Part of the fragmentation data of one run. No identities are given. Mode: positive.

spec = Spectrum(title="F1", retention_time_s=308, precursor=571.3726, Mz=[569.3521,525.3225,523.3081,479.2803,435.2485,419.2518,393.2349,391.2211,375.2198,331.1936,287.1649,265.1812,222.1557,221.1532,199.1086,188.1150,178.1262,177.1238,175.1076,166.1003,155.1095,146.1036,144.0866,134.0981,133.0950,131.0796,124.0893,102.0748], h=[3,4,4,4,5,3,3,4,3,5,5,6,4,17,3,9,6,70,6,25,9,7,46,8,100,6,7,12])

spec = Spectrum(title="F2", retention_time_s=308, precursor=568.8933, Mz=[567.3340,523.3078,375.2241,331.1969,305.1748,287.1650,283.1930,265.1822,243.1342,221.1530,210.1315,199.1368,188.1156,178.1278,177.1235,175.1073,168.1164,166.1006,155.1088,146.1029,144.0862,134.0981,133.0948,131.0788,124.0887,122.0725,117.0979,102.0746], h=[4,3,3,4,3,3,3,4,3,16,3,4,8,4,58,6,3,14,10,6,31,7,100,4,10,3,3,14])

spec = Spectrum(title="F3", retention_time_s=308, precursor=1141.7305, Mz=[1141.7312,1139.7949,1138.7904,1137.7809,1136.7618,1121.7515,1120.7363,265.1802,221.1544,219.1369,180.1147,178.1265,177.1228,175.1075,155.0802,134.0975,133.0945,131.0806,117.0994], h=[100,1,1,2,1,1,1,1,1,1,1,1,4,1,1,1,6,1,1])

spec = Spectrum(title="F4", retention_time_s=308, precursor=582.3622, Mz=[582.3629,580.8563,580.3550,579.8542,579.3524,463.2772,265.1791,240.1252,221.1524,210.1283,199.1377,188.1153,180.1146,178.1243,177.1233,175.1075,168.1165,166.1008,155.1090,146.1032,144.0855,134.0981,133.0947,131.0772,124.0888,122.0704,117.0986,102.0745], h=[100,2,2,8,5,1,1,1,3,1,1,2,1,1,13,2,1,5,3,3,6,2,23,1,4,1,1,5])

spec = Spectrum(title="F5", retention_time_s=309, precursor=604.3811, Mz=[604.3836,602.8760,602.3765,601.8759,601.3748,579.8615,579.3615,321.1448,277.1159,265.1848,251.0975,240.1280,233.0878,221.1546,218.1138,210.1309,199.1095,188.1177,180.1150,178.1291,177.1245,166.1022,144.0878,134.1004,133.0957], h=[100,3,8,13,14,1,1,1,1,1,1,1,1,2,1,1,1,2,1,1,5,3,5,1,7])

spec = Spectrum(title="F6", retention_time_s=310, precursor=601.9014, Mz=[579.8629,579.3591,321.1465,306.1733,284.1595,277.1162,265.1858,262.1436,240.1287,233.0865,232.1486,221.1545,218.1148,210.1316,196.0975,189.0587,188.1171,178.1280,177.1254,166.1022,144.0871,133.0958,124.0900], h=[9,11,7,6,8,11,7,13,13,16,6,19,9,9,9,7,19,6,68,37,57,100,7])

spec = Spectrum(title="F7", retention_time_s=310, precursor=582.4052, Mz=[221.1564,219.1393,199.1407,178.1290,177.1261,175.1097,168.1197,159.1140,155.1110,146.1051,134.0999,133.0970,131.0800,124.0906,117.1008,115.0848,113.0692,111.0817,102.0762,89.0680], h=[5,1,2,4,36,4,3,2,14,15,6,100,5,26,4,2,2,5,38,2])

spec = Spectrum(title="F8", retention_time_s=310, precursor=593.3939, Mz=[569.3602,567.3439,525.3289,523.3121,479.2827,375.2270,331.1985,309.2157,287.1694,265.1849,243.1395,221.1551,199.1403,199.1093,188.1176,178.1285,177.1259,175.1095,166.1026,155.1107,146.1047,144.0882,134.0995,133.0969,131.0804,124.0901,117.0999,102.0759], h=[3,3,3,4,4,4,4,3,4,5,4,19,3,3,12,6,59,6,25,8,4,49,7,100,6,8,3,11])

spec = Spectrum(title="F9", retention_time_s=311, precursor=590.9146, Mz=[567.3430,523.3109,479.2827,435.2544,419.2568,375.2251,309.2132,287.1675,283.1959,265.1846,243.1380,221.1553,199.1395,199.1095,188.1168,178.1283,177.1258,175.1093,166.1025,155.1106,146.1047,144.0880,134.0996,133.0964,131.0805,124.0903,117.1007,102.0757], h=[3,3,3,3,3,3,3,3,3,7,3,19,4,3,10,5,70,5,20,12,6,40,6,100,6,12,3,13])

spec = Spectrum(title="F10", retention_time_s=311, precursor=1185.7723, Mz=[1185.7749,1183.8236,1182.8279,1181.8232,1180.8136,1164.7922,309.2141,265.1857,221.1538,219.1402,178.1282,177.1263,175.1102,134.0998,133.0959], h=[100,1,2,2,1,1,1,1,1,1,1,3,1,1,6])

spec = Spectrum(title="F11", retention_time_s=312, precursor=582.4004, Mz=[580.3602,579.8608,579.3624,240.1717,221.1557,219.1391,199.1396,180.1161,178.1293,177.1258,175.1075,168.1164,166.1031,159.1129,155.1114,146.1052,144.0887,135.1011,134.0989,133.0961,131.0807,124.0900,117.0993,115.0833,113.0688,111.0822,102.0758,89.0653], h=[2,4,2,2,4,2,3,5,3,45,5,6,2,4,19,16,2,1,6,100,4,27,4,2,3,6,39,3])

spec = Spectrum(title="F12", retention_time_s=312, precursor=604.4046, Mz=[602.8736,602.3752,601.8780,601.3738,265.1851,239.1677,221.1539,219.1395,199.1402,180.1152,178.1287,177.1256,175.1093,168.1186,166.1016,159.1131,156.1125,155.1108,146.1051,144.0872,134.0988,133.0965,131.0806,124.0903,117.1000,113.0686,111.0815,102.0760], h=[1,2,7,4,2,1,8,2,4,2,5,54,6,4,2,3,1,24,17,4,7,100,4,25,2,2,3,29])

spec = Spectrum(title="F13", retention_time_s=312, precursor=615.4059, Mz=[613.3865,567.3431,525.3264,523.3139,463.2874,435.2544,375.2277,331.1978,309.2149,287.1679,265.1854,221.1555,210.1325,199.1396,199.1096,188.1171,178.1291,177.1256,175.1101,166.1024,155.1115,146.1049,144.0881,134.0993,133.0965,131.0804,124.0904,102.0758], h=[4,4,3,4,3,3,3,4,3,4,5,23,6,5,3,15,7,72,6,31,12,5,52,7,100,6,9,9])

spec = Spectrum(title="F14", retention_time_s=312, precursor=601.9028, Mz=[265.1851,221.1547,219.1379,199.1389,178.1292,177.1258,175.1097,168.1192,159.1125,155.1113,146.1047,135.1106,134.0997,133.0966,131.0798,124.0905,117.0998,115.0844,113.0686,111.0817,102.0761,89.0670], h=[2,7,1,4,3,42,4,4,2,21,18,1,4,100,5,23,3,2,2,4,38,1])

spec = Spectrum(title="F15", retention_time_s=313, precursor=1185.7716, Mz=[1185.7715,1182.8281,1181.8315,1147.7579,1119.5212,625.3935,623.3934,579.3455,573.3681,386.1874,353.2487,319.2277,301.0879,287.0799,240.1289,221.1534,204.1069,191.1105,180.1154,178.1311,177.1266,175.1113,155.0801,141.0724,134.0991,133.0963,131.0743,117.0997], h=[100,2,4,2,2,2,3,2,2,2,2,2,2,2,2,3,2,2,5,2,9,2,2,2,3,14,3,2])

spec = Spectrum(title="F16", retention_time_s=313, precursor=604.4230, Mz=[265.1860,221.1560,219.1404,199.1413,178.1294,177.1268,175.1105,168.1203,159.1144,155.1118,146.1055,134.1003,133.0975,131.0809,124.0910,117.1003,115.0850,113.0694,111.0817,102.0768,89.0681], h=[2,5,1,3,3,40,5,4,3,18,14,6,100,5,26,3,2,2,4,40,1])

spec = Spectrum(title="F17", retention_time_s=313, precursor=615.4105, Mz=[613.3890,569.3597,479.2869,435.2556,391.2241,375.2291,331.2004,309.2145,287.1682,265.1862,243.1393,221.1565,210.1322,199.1101,188.1180,178.1286,177.1264,175.1099,166.1037,155.1112,146.1046,144.0884,134.0999,133.0970,131.0805,124.0908,117.1004,102.0761], h=[3,3,3,3,3,3,3,3,3,6,3,17,4,3,12,6,68,6,26,8,5,50,8,100,5,8,3,9])

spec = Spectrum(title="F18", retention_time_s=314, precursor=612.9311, Mz=[611.3735,593.3788,468.2861,435.2534,375.2271,331.1988,309.2150,287.1692,265.1861,243.1396,221.1559,210.1332,199.1410,199.1092,188.1179,178.1305,177.1267,175.1100,166.1032,155.1116,146.1060,144.0888,134.1003,133.0972,131.0809,124.0907,117.1001,102.0763], h=[4,5,5,3,3,4,4,4,6,3,20,4,5,3,9,6,69,6,24,14,6,40,7,100,5,10,3,13])

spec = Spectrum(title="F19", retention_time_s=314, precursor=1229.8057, Mz=[1229.8076,1227.8513,1226.8557,1225.8512,1224.8536,1209.8387,1208.8245,309.2155,265.1839,221.1561,219.1422,178.1302,177.1258,175.1108,134.0998,133.0966,131.0816], h=[100,1,2,2,1,1,1,1,1,2,1,1,5,1,1,8,1])

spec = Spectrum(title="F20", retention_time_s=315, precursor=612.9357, Mz=[611.3849,595.3871,594.3890,593.3848,469.2935,468.2892,344.2023,343.1945,331.1984,265.1881,243.1408,221.1571,199.1429,199.1124,188.1187,178.1303,177.1275,175.1104,166.1034,155.1124,146.1061,144.0891,134.1010,133.0979,131.0814,124.0917,117.1013,102.0767], h=[4,4,6,12,6,13,9,4,4,5,3,18,4,4,7,5,61,6,20,10,8,31,6,100,5,11,4,14])

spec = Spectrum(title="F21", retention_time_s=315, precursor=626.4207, Mz=[624.8997,624.3981,623.8985,623.3975,502.2965,377.2063,265.1880,221.1576,199.1429,180.1172,178.1302,177.1279,175.1115,168.1208,166.1040,159.1136,155.1124,146.1071,144.0896,134.1011,133.0980,131.0814,124.0917,117.1011,115.0860,113.0708,111.0820,102.0773], h=[1,5,7,6,2,4,3,9,7,3,4,50,7,6,4,2,24,17,5,6,100,4,27,3,2,2,2,28])

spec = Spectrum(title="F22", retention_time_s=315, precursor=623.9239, Mz=[593.3849,468.2891,265.1872,221.1578,219.1402,199.1418,190.1364,178.1305,177.1279,175.1117,168.1213,164.1185,159.1164,155.1131,146.1067,144.0895,134.1013,133.0981,131.0818,124.0917,117.1011,115.0853,113.0697,111.0826,102.0772,89.0686], h=[1,2,2,8,2,5,1,4,51,5,5,1,3,24,22,1,5,100,5,26,3,1,2,4,33,1])

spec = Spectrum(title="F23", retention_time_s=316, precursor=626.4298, Mz=[594.3749,593.3735,469.2849,468.2813,344.1963,265.1824,221.1528,219.1373,199.1387,178.1272,177.1246,175.1082,168.1177,161.1282,159.1120,155.1097,146.1036,134.0984,133.0958,131.0786,124.0892,117.0990,115.0831,113.0674,111.0804,102.0753,89.0665], h=[1,3,2,4,2,1,6,1,4,3,47,5,3,1,2,18,17,7,100,4,32,4,2,2,4,41,1])

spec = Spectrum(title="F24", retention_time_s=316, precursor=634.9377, Mz=[613.3818,511.2615,510.2591,463.2839,419.2516,343.1520,331.1939,309.2119,287.1644,265.1829,221.1532,210.1293,199.1378,188.1152,178.1274,177.1243,175.1083,168.1173,166.1010,155.1089,146.1036,144.0865,134.0986,133.0952,131.0791,124.0887,117.0988,102.0746], h=[3,3,10,3,3,3,3,3,3,5,18,4,5,11,4,68,7,3,24,11,7,38,8,100,4,9,3,14])

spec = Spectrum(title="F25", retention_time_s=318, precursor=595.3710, Mz=[595.3732,593.3550,472.2878,471.2857,470.2843,469.2715,468.2662,347.1981,346.1967,345.1947,344.1850,343.1777,303.1803,285.1694,180.1078,166.0922,126.0958], h=[60,11,5,32,100,5,9,2,16,63,24,10,3,2,3,7,3])

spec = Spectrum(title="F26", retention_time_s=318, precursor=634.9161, Mz=[613.3602,569.3307,567.3198,511.2426,510.2384,343.1401,331.1848,287.1575,265.1730,221.1455,210.1228,199.1310,188.1091,180.1064,178.1218,177.1176,175.1018,166.0948,155.1044,146.0977,144.0817,134.0939,133.0905,131.0752,124.0847,122.0663,117.0932,102.0715], h=[3,3,3,3,10,3,4,4,4,16,5,4,7,3,5,50,7,17,11,5,31,5,100,4,11,3,3,13])

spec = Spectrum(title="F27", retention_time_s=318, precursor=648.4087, Mz=[646.3772,645.8777,645.3767,265.1733,222.1491,221.1454,219.1291,199.1320,190.1256,178.1212,177.1183,175.1015,168.1117,161.1224,159.1060,155.1041,146.0989,144.0813,134.0940,133.0910,131.0745,124.0854,117.0956,115.0795,113.0638,111.0768,102.0716,89.0635], h=[1,2,2,2,1,9,2,7,1,4,54,6,6,1,3,23,18,1,7,100,5,27,4,2,2,4,33,1])

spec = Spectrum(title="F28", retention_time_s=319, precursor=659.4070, Mz=[657.3902,523.2906,419.2423,375.2121,331.1833,309.2001,287.1555,265.1728,232.1365,221.1458,210.1228,199.1318,199.0999,188.1093,178.1213,177.1181,175.1023,166.0955,155.1040,146.0988,144.0816,134.0935,133.0907,131.0744,124.0848,122.0675,117.0953,102.0711], h=[4,3,4,3,3,3,3,6,3,21,6,3,3,15,6,69,5,32,9,4,49,8,100,5,7,3,3,9])

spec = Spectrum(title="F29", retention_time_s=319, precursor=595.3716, Mz=[595.3719,593.3517,472.2860,471.2847,470.9945,470.2843,469.2705,468.2640,347.1973,346.1953,345.8028,345.1938,344.1837,343.1758,327.1796,303.1794,285.1683,180.1070,178.0911,167.0943,166.0912,152.0754,126.0954], h=[75,9,10,71,2,100,6,6,4,30,1,78,34,13,2,5,3,6,1,1,10,1,6])

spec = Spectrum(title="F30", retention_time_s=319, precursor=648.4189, Mz=[265.1730,221.1448,219.1272,199.1311,190.1254,178.1207,177.1178,175.1011,168.1113,161.1207,159.1053,155.1039,146.0981,134.0932,133.0906,131.0736,124.0847,117.0947,115.0787,113.0627,111.0761,102.0713,89.0633], h=[3,7,1,4,1,3,45,4,3,1,2,20,16,5,100,4,25,4,2,3,3,34,2])

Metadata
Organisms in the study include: Homo sapiens, Rattus norvegicus
Acquired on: maXis
Preparation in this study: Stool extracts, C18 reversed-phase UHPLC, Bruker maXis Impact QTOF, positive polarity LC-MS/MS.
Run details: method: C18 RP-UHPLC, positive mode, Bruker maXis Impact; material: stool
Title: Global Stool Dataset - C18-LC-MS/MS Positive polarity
